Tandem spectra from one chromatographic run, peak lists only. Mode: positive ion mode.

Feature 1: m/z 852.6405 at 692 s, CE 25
strong (>30%): 184.0729
medium (5-30%): 852.6466
weak (<5%): 86.0968 102.1279 124.9996

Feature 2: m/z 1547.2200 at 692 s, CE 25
strong (>30%): 184.0729
medium (5-30%): 185.0765
weak (<5%): 788.6149 789.6180 86.0968 1547.2192 759.6093 758.6038 762.5990 198.0885 124.9997 104.1072 785.6486

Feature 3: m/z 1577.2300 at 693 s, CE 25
strong (>30%): 184.0729
medium (5-30%): 788.6147 789.6182 185.0765
weak (<5%): 1577.2264 86.0968 198.0886 124.9998 104.1072

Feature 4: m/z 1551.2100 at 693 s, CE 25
strong (>30%): 184.0728
medium (5-30%): 185.0764 762.5993 789.6180 763.6027 788.6145
weak (<5%): 1551.2108 86.0968 198.0885 124.9998 104.1071

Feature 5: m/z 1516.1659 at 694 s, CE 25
strong (>30%): 184.0729
medium (5-30%): 788.6146
weak (<5%): 86.0968 814.6331 185.0765 124.9998

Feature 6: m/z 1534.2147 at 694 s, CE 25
strong (>30%): 184.0728
medium (5-30%): 746.6041 788.6144
weak (<5%): 1534.2104 772.6202 86.0968 198.0885 762.5992 185.0764 124.9998 104.1072

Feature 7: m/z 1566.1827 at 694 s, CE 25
strong (>30%): 184.0729
medium (5-30%): 788.6146
weak (<5%): 86.0968 814.6328 185.0765 198.0885 125.0000 478.3275 796.6186

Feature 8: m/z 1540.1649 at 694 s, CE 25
strong (>30%): 184.0729
medium (5-30%): 788.6146
weak (<5%): 811.5997 762.5978 86.0968 146.9816 812.6060 810.5964 629.5460 628.5358 185.0763 752.5241 124.9998 627.5320

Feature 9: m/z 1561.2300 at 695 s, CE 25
strong (>30%): 184.0729
medium (5-30%): 185.0765 773.6236 772.6201
weak (<5%): 1561.2311 789.6180 86.0968 788.6148 198.0886 124.9998 104.1072 746.6029

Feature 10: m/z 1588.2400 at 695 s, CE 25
strong (>30%): 184.0729
medium (5-30%): 800.6178 788.6144 86.0968 185.0765
weak (<5%): 1588.2328 198.0885 810.5961 104.1072 478.3289 186.0773 504.3437 773.6249 124.9998 799.6368 146.9814 627.5307 789.6155 798.6299 814.6321 532.3744

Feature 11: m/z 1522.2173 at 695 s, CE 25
strong (>30%): 184.0729
medium (5-30%): 734.6041 788.6146
weak (<5%): 1522.2081 185.0764 86.0968 760.6143 762.5992 198.0885 104.1072 124.9998 789.6165 763.6016

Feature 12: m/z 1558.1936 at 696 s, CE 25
strong (>30%): 184.0729
medium (5-30%): 788.6144
weak (<5%): 770.6038 86.0968 796.6192 762.5989 198.0885 185.0765 104.1072 124.9999 772.6207 814.6286

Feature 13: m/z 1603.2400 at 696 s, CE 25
strong (>30%): 184.0728
medium (5-30%): 815.6332 788.6144 789.6179 814.6299 185.0764
weak (<5%): 1603.2415 86.0968 198.0886 124.9998 104.1072

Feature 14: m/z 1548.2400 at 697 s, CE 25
strong (>30%): 184.0728
medium (5-30%): 788.6143 760.6167 185.0764
weak (<5%): 1548.2241 86.0968 789.6174 759.6229 198.0885 104.1072 124.9997

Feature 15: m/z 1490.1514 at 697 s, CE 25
strong (>30%): 184.0728
medium (5-30%): 788.6143
weak (<5%): 762.5988 86.0968 124.9998

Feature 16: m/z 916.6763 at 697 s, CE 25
strong (>30%): 184.0729
medium (5-30%): 916.6760
weak (<5%): 86.0968 124.9998

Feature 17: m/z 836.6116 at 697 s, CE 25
strong (>30%): 184.0729 653.5466 146.9814 836.6132 777.5382
medium (5-30%): 86.0968 631.5648
weak (<5%): 467.2511 185.0761 124.9998 95.0857 495.2820 293.2822 104.1073 97.1013 109.1012 83.0858

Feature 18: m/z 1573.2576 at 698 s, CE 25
strong (>30%): 184.0728
medium (5-30%): 788.6145
weak (<5%): 86.0968 785.6501 814.6304 198.0886 1573.2461 185.0764 104.1072 124.9998 759.6230

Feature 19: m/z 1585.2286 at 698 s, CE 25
strong (>30%): 184.0728
medium (5-30%): 185.0765 788.6145 797.6226 796.6197 789.6174
weak (<5%): 86.0968 1585.2308 198.0886 124.9997 104.1072

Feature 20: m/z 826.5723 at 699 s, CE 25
strong (>30%): 184.0728
medium (5-30%): 162.9553 767.4970 86.0967
weak (<5%): 124.9998

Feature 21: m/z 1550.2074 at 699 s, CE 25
strong (>30%): 184.0728
medium (5-30%): 788.6142 762.5992
weak (<5%): 1550.2111 185.0764 86.0968 198.0885 124.9997 761.6186 789.6177 186.0775 104.1072

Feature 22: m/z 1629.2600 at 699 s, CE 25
strong (>30%): 184.0727
medium (5-30%): 814.6299 815.6331 185.0764
weak (<5%): 86.0968 1629.2578 198.0886 124.9997 104.1072

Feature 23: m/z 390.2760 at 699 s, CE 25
strong (>30%): 390.2753 292.2990
weak (<5%): 81.0703 95.0857 84.0813 109.1013 149.0230 83.0859 97.1014 121.1012 123.1166

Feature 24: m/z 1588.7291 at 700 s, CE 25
strong (>30%): 184.0728
medium (5-30%): 185.0764 86.0968 504.3437 198.0885
weak (<5%): 800.6236 788.6144 506.3585 773.6233 789.6177 799.6369 505.3478 186.0773 104.1071 124.9998 774.6226 815.6334 772.6206 814.6280 810.5935 798.6348 811.5938 1194.4111 790.6233

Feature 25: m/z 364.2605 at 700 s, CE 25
strong (>30%): 364.2600 266.2835
weak (<5%): 84.0809

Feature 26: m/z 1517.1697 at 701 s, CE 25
strong (>30%): 184.0728
medium (5-30%): 788.6144 789.6175 185.0764
weak (<5%): 308.0649 86.0967 815.6288 814.6301 912.6069 104.1071 124.9998

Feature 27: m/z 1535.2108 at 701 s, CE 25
strong (>30%): 184.0728
medium (5-30%): 747.6074 746.6038 185.0764
weak (<5%): 1535.2147 789.6176 788.6143 86.0968 198.0887 104.1072 124.9998

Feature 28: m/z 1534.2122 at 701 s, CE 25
strong (>30%): 184.0728
medium (5-30%): 746.6033 788.6142
weak (<5%): 1534.2109 86.0967 198.0885 185.0762 124.9997 104.1072

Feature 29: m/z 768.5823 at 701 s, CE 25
strong (>30%): 184.0729
medium (5-30%): 627.5331 341.3044 709.5113 86.0968
weak (<5%): 146.9815 85.1015 185.0766 95.0857 563.5385 81.0704 162.9555 133.1008 390.3069 83.0859 109.1012 97.1016 203.1794 585.5173 104.1070 124.9996 91.0542 105.0699 391.3122 495.4400 119.0853 123.1164 121.1009

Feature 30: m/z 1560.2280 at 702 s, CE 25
strong (>30%): 184.0728
medium (5-30%): 772.6196 788.6143
weak (<5%): 1560.2275 86.0968 746.6041 198.0885 185.0764 814.6296 124.9997 104.1072

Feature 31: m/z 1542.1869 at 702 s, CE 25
strong (>30%): 184.0729
medium (5-30%): 788.6143 814.6305
weak (<5%): 86.0968 185.0765 789.6187 124.9997

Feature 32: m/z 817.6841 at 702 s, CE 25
strong (>30%): 184.0729 185.0764
medium (5-30%): 186.0774
weak (<5%): 86.0968 187.0809 124.9998 87.1001

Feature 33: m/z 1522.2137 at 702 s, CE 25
strong (>30%): 184.0729
medium (5-30%): 734.6042 788.6146
weak (<5%): 1522.2083 86.0968 198.0886 185.0764 104.1072 124.9998

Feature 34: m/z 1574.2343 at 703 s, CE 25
strong (>30%): 184.0728
weak (<5%): 185.0765 86.0968 760.6147 814.6302 788.6147 1574.2346 786.6127 198.0885 789.6179 104.1071 124.9998 815.6338 785.6431

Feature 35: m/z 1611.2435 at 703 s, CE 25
strong (>30%): 184.0729
medium (5-30%): 185.0765 86.0968
weak (<5%): 823.6386 822.6362 788.6154 789.6187 1611.2473 198.0885 810.5969 814.6309 815.6328 146.9815 796.6202 124.9997 104.1072 797.6224 627.5317 836.6187

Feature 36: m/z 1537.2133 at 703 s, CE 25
strong (>30%): 184.0729
medium (5-30%): 185.0765 748.6100 747.6076 186.0777
weak (<5%): 1537.2179 789.6192 86.0968 790.6181 749.6158 746.6080 788.6188 198.0887 791.6228 104.1076 124.9995 810.5989

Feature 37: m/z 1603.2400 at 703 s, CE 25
strong (>30%): 184.0728
medium (5-30%): 185.0765 815.6340 788.6149 789.6185 814.6307
weak (<5%): 86.0968 1603.2437 198.0887 124.9998 104.1072

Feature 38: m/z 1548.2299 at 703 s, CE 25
strong (>30%): 184.0728
medium (5-30%): 760.6147 788.6146
weak (<5%): 1548.2212 86.0968 185.0765 198.0885 734.6046 789.6180 124.9998 104.1072 759.6190 814.6298

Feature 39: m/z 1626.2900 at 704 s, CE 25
strong (>30%): 184.0729
medium (5-30%): 86.0968 185.0765
weak (<5%): 815.6332 814.6304 146.9815 838.6240 198.0886 811.6141 837.6162 812.6721 104.1072 1626.2758 124.9998 810.5963 654.5505 836.6110 788.6154 628.5334

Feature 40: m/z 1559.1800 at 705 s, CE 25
strong (>30%): 184.0729
medium (5-30%): 789.6176 788.6146 185.0764
weak (<5%): 86.0968 124.9998

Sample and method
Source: Homo sapiens
Instrument: ABI Sciex 6600 TripleTOF
Study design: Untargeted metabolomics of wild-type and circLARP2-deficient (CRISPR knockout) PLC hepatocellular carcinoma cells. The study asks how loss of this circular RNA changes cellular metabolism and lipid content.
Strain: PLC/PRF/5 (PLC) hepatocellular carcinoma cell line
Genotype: circLARP2 knockout
Material: Cultured cells
Sample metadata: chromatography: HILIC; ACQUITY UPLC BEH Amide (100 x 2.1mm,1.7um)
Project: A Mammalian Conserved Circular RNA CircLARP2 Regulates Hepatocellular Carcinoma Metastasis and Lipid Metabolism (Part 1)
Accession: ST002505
